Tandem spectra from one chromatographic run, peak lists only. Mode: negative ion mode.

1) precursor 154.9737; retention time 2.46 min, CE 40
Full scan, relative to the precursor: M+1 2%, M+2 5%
(110.9844;100)
(66.9943;28)
(108.9887;11)
(154.9738;9)
(64.9986;4)
(89.0247;3)
(88.9883;2)

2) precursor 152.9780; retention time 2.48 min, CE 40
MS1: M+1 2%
(110.9844;100)
(108.9887;51)
(66.9943;22)
(64.9986;15)
(152.9782;4)

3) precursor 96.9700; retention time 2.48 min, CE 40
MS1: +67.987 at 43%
(78.9591;100)
(96.9700;20)

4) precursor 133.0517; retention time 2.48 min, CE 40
(133.0518;100)
(96.9702;6)
(86.0435;5)
(107.0363;5)
(131.0449;5)
(87.0090;3)
(87.0454;2)
(92.0259;2)
(115.0032;2)

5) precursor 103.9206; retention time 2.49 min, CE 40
(103.9205;100)
(57.0342;54)
(87.9254;53)
(59.0136;15)

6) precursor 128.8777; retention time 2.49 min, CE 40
(84.9853;100)
(61.9881;42)
(126.9048;32)
(82.9895;30)
(82.0299;21)
(128.8778;10)

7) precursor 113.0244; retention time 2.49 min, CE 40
(68.9955;100)
(84.9909;15)

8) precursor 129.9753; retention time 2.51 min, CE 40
(128.0350;100)
(84.9853;26)
(61.9881;12)

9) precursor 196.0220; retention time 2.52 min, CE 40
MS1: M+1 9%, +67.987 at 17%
(128.0350;100)
(129.0385;10)
(152.9043;2)

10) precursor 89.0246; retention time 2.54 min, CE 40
(89.0246;100)
(60.9928;36)
(83.8925;2)

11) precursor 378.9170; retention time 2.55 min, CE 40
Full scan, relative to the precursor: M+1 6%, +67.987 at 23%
(174.9556;100)
(146.9608;58)
(198.9552;13)
(175.9593;5)
(136.9094;3)

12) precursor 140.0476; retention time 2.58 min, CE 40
(140.0477;100)
(96.0392;66)
(95.0358;13)
(94.9175;12)
(78.9592;7)
(96.9607;3)
(96.9692;3)
(97.0453;2)
(94.9406;2)
(111.0497;2)
(106.0266;1)

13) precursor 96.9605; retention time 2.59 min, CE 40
(78.9591;100)
(96.9605;41)

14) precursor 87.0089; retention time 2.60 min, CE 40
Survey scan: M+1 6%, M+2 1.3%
(60.9928;100)
(87.0090;89)
(59.0137;9)
(71.0085;8)

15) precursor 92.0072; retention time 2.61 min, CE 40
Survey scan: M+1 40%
(70.2230;100)
(75.3947;81)
(83.3622;79)
(84.0714;77)
(78.5789;72)
(54.1303;68)

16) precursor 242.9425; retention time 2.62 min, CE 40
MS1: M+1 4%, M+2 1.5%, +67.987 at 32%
(146.9608;100)
(174.9556;20)
(118.9659;6)
(147.9643;3)
(172.9766;2)

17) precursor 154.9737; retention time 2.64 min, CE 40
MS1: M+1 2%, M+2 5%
(110.9844;100)
(66.9943;23)
(108.9887;10)
(154.9737;8)
(64.9986;4)
(89.0247;3)

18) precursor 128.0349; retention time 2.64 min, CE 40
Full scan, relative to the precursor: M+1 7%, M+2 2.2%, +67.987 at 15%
(84.9853;100)
(82.9896;56)
(61.9881;32)
(128.0350;14)
(83.0505;5)
(116.9471;5)
(98.9849;4)
(85.0296;3)

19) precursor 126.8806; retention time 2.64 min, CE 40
(82.9895;100)
(126.8806;21)
(83.0502;8)
(84.9855;5)
(80.9940;5)
(98.9848;4)

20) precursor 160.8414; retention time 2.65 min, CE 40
(130.9832;100)
(102.9891;93)
(160.8418;50)
(131.9842;30)
(86.9939;26)
(104.9864;25)
(114.9883;24)
(132.9806;23)
(103.9900;19)
(88.9918;13)
(97.0664;6)
(118.0299;6)
(78.9590;6)
(85.0295;6)
(116.9861;5)
(59.0136;5)
(71.0137;5)
(73.0294;4)

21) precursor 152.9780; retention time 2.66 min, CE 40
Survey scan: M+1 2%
(110.9844;100)
(108.9887;48)
(66.9943;23)
(64.9986;15)
(152.9782;4)

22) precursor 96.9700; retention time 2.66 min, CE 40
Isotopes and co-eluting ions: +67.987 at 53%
(78.9591;100)
(96.9700;19)

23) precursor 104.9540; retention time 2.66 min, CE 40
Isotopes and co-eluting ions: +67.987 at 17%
(102.9762;100)
(103.0406;70)
(87.9255;60)
(57.0343;41)
(60.0442;7)

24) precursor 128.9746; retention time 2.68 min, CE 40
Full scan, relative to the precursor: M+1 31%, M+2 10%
(84.9853;100)
(61.9881;46)
(82.9896;26)
(126.9048;23)
(128.9747;17)
(116.9472;5)
(126.8808;4)
(83.0506;3)
(102.9892;3)
(85.0296;3)

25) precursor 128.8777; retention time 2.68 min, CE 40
(84.9853;100)
(61.9881;40)
(82.9896;33)
(126.9048;27)
(128.8779;12)
(126.8807;5)
(116.9470;5)
(83.0505;4)
(98.9851;3)
(126.9787;3)

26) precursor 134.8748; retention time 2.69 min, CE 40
(132.8676;100)
(92.9203;28)
(92.0258;6)
(107.0364;6)
(90.9252;4)
(87.0090;3)
(92.0508;3)

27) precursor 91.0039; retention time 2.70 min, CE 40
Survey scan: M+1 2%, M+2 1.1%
(89.0246;100)
(60.9930;32)
(88.9883;24)
(51.9699;6)

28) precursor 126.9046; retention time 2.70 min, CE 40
(126.9047;100)
(82.9896;90)
(84.9852;29)
(83.0502;6)
(80.9940;6)
(98.9848;5)

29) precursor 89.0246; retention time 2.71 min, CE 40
(89.0247;100)
(60.9928;30)
(59.0134;2)
(59.9636;2)
(75.8927;1)

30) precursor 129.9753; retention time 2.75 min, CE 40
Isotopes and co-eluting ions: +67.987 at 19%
(84.9853;100)
(61.9881;45)
(102.9891;10)
(87.0452;8)
(116.9472;7)
(128.0352;2)
(85.0660;2)

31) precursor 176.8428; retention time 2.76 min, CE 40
(146.9608;100)
(118.9659;49)
(147.9637;5)
(176.8426;3)

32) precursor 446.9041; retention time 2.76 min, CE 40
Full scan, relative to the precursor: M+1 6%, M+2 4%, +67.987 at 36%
(174.9556;100)
(146.9610;29)
(136.9094;3)
(169.8908;2)
(78.9593;2)
(351.6571;2)

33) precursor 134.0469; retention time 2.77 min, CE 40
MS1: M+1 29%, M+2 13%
(134.0470;100)
(87.0091;15)
(92.0256;9)
(107.0365;9)
(90.9251;7)
(71.0139;6)
(96.9703;5)
(104.9869;4)

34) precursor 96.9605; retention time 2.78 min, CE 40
(78.9590;100)
(96.9605;38)

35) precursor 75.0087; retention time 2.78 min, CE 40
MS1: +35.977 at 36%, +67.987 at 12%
(75.0087;100)
(72.9931;11)
(72.6036;2)
(56.5038;2)

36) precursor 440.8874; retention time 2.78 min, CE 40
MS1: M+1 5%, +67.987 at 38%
(174.9556;100)
(146.9609;55)
(102.9573;12)
(103.9204;6)
(130.9839;6)
(123.8288;6)
(77.9639;5)

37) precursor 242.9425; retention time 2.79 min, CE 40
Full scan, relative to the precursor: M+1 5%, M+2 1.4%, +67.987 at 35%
(146.9608;100)
(174.9555;24)
(118.9659;6)
(147.9643;3)
(189.0075;2)

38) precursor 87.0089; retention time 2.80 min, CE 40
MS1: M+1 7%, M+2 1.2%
(87.0088;100)
(60.9927;75)
(84.9852;15)
(85.0296;11)
(52.9692;8)

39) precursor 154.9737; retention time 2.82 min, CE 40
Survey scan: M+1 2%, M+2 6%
(110.9845;100)
(66.9943;28)
(108.9888;12)
(154.9739;9)
(64.9987;4)
(88.9883;3)
(89.0246;3)

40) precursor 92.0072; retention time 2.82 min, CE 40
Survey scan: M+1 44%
(75.1011;100)
(56.0064;97)
(52.8930;68)

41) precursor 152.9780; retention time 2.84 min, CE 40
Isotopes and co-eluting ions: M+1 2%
(110.9844;100)
(108.9887;50)
(66.9943;22)
(64.9986;15)
(152.9780;4)

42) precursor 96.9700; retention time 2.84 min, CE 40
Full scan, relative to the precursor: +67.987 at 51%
(78.9591;100)
(96.9699;21)

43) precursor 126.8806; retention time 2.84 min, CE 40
(82.9895;100)
(126.8808;20)
(83.0505;9)
(98.9848;7)
(84.9853;7)
(80.9939;4)

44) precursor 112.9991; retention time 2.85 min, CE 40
(68.9955;100)
(84.9909;17)

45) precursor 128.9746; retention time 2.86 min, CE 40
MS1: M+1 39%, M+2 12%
(84.9853;100)
(61.9881;40)
(82.9896;26)
(126.9047;22)
(128.9748;20)
(116.9472;5)
(102.9892;4)
(126.8808;4)
(85.0297;4)
(126.9795;3)

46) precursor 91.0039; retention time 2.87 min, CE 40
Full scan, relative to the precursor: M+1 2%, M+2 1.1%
(89.0246;100)
(60.9930;49)
(88.9884;29)
(57.0143;6)

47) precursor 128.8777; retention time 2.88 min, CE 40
(84.9853;100)
(61.9881;38)
(82.9896;32)
(126.9047;28)
(128.8779;12)
(126.8806;5)
(116.9471;4)
(126.9790;4)
(83.0504;3)
(98.9849;3)

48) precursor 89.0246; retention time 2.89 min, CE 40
(89.0246;100)
(60.9928;43)
(87.0091;3)
(71.0140;2)
(53.0279;2)

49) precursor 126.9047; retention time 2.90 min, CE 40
(126.9047;100)
(82.9896;81)
(84.9852;21)
(98.9847;6)
(83.0505;6)
(80.9940;5)

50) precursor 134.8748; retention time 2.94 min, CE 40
(132.8676;100)
(92.9203;18)
(87.0092;9)
(92.0257;4)
(92.0509;3)
(93.0351;3)
(90.9252;3)
(107.0365;3)
(96.9700;2)
(71.0137;2)

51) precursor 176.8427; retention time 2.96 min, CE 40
(146.9607;100)
(118.9659;54)
(117.0192;7)
(147.9642;5)
(120.0288;4)
(73.0295;4)
(118.0226;3)
(148.9654;2)

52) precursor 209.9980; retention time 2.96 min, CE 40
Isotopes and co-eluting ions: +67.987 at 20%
(143.0142;100)
(142.0108;55)
(141.0075;17)
(167.0120;15)
(166.0087;9)
(140.0042;8)
(120.9391;7)
(87.9254;7)
(103.9206;4)
(165.9353;3)
(106.9239;3)
(165.0054;3)
(86.9702;2)
(164.9296;2)
(107.9320;2)

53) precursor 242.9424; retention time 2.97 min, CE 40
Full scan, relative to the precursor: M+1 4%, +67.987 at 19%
(146.9608;100)
(174.9556;19)
(118.9660;6)
(121.0324;4)
(147.9643;3)
(76.0397;3)
(157.8624;2)
(78.9591;2)
(117.0193;2)

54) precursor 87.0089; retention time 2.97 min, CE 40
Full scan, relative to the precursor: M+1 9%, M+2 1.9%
(60.9928;100)
(87.0089;88)
(81.0143;6)
(55.1361;6)
(53.5623;6)
(53.1537;6)

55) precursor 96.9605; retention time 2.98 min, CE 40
(78.9591;100)
(96.9605;49)

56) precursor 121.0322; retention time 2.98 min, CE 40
(76.0395;100)
(75.0362;30)
(121.0325;24)
(103.0226;8)
(74.0328;4)
(102.0192;4)

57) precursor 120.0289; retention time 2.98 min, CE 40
(76.0395;100)
(75.0362;38)
(74.0328;13)
(120.0290;11)
(103.0225;7)
(102.0192;4)
(73.0294;2)

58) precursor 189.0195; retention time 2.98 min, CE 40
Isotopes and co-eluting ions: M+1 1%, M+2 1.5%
(121.0324;100)
(76.0395;92)
(102.9492;84)
(120.0291;48)
(75.0361;35)
(87.9255;21)
(103.9206;18)
(103.0225;9)
(119.0256;8)
(146.9383;6)
(100.9538;5)
(102.0193;4)
(161.0117;3)
(74.0328;3)
(102.0565;3)
(105.9361;2)

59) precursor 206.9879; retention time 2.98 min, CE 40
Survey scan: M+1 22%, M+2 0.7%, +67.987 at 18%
(139.0009;100)
(140.0042;28)
(141.0076;17)
(162.9987;16)
(176.9898;16)
(103.9207;13)
(87.9255;8)
(164.0018;5)
(121.0324;4)
(206.9889;4)
(162.9248;3)
(104.9284;3)
(76.0394;3)
(165.0052;3)

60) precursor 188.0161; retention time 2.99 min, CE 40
(121.0324;100)
(76.0395;82)
(120.0290;54)
(75.0361;29)
(119.0256;17)
(74.0327;11)
(103.0225;8)
(118.0226;7)
(100.9537;6)
(102.0192;4)
(73.0294;4)
(161.0121;3)
(102.0564;2)

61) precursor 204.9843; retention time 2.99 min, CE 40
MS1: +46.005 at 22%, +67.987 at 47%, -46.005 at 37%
(139.0009;100)
(176.9896;60)
(175.9864;37)
(162.9987;15)
(204.9845;10)
(158.9507;9)
(174.9828;7)
(121.0325;7)
(120.0290;4)
(76.0397;4)
(162.9244;3)
(90.9717;2)
(161.0033;2)
(178.0023;2)

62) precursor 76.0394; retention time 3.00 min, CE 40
(76.0395;100)
(74.0327;9)
(74.0238;7)
(72.9930;1)

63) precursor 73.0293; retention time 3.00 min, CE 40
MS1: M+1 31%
(73.0294;100)
(71.0138;8)

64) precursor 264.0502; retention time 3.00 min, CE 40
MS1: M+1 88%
(121.0324;100)
(120.0290;43)
(76.0395;39)
(75.0361;12)
(103.9206;12)
(119.0256;11)
(176.9674;7)
(87.9256;6)
(103.0227;5)
(118.0227;5)
(78.9591;4)
(175.9638;4)
(139.0007;4)
(74.0329;3)
(102.0193;3)
(152.9041;3)
(172.9537;3)
(220.9573;2)

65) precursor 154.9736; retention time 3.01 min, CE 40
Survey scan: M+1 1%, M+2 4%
(110.9844;100)
(66.9943;24)
(108.9887;8)
(154.9738;8)
(64.9986;3)
(89.0247;2)

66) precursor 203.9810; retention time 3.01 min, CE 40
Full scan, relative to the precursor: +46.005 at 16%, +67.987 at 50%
(176.9896;100)
(175.9863;66)
(158.9507;28)
(174.9831;22)
(173.9793;11)
(203.9807;8)
(90.9717;6)
(120.0288;4)
(147.9642;4)
(121.0325;3)
(178.0018;3)
(116.9470;3)

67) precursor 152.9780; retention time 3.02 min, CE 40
(110.9844;100)
(108.9887;38)
(66.9943;22)
(64.9986;14)
(152.9777;4)

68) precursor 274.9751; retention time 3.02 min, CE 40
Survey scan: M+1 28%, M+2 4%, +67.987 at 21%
(139.0009;100)
(140.0044;28)
(176.9896;24)
(141.0076;17)
(204.9847;15)
(206.9878;8)
(172.9765;8)
(103.9208;6)
(175.9867;6)
(126.9051;3)
(87.9256;3)

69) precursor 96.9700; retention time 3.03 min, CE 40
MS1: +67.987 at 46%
(78.9591;100)
(96.9699;19)

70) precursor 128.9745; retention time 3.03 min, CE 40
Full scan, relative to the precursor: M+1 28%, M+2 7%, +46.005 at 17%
(84.9852;100)
(61.9881;37)
(126.9047;27)
(82.9896;22)
(128.9746;16)
(126.8807;4)
(116.9469;3)
(83.0503;3)

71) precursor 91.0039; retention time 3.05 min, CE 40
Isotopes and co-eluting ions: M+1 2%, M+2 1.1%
(89.0246;100)
(60.9929;34)
(88.9881;25)
(65.0821;8)

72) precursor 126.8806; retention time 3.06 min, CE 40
(82.9896;100)
(126.8806;25)
(83.0504;12)
(80.9939;7)
(84.9854;7)
(98.9849;6)

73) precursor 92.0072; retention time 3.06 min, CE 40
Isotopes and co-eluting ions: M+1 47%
(74.4814;100)
(90.0286;98)
(50.6819;89)
(58.6683;84)
(52.3880;81)
(54.4722;79)

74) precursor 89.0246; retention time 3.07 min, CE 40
(89.0247;100)
(60.9928;51)
(87.0087;2)
(83.0619;2)
(53.9531;2)

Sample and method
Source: Caenorhabditis elegans
Sample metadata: method: negative mode; treatment: heat shock; fraction: 4.5-5 min; fractionation: fraction 4.5-5 min
Study: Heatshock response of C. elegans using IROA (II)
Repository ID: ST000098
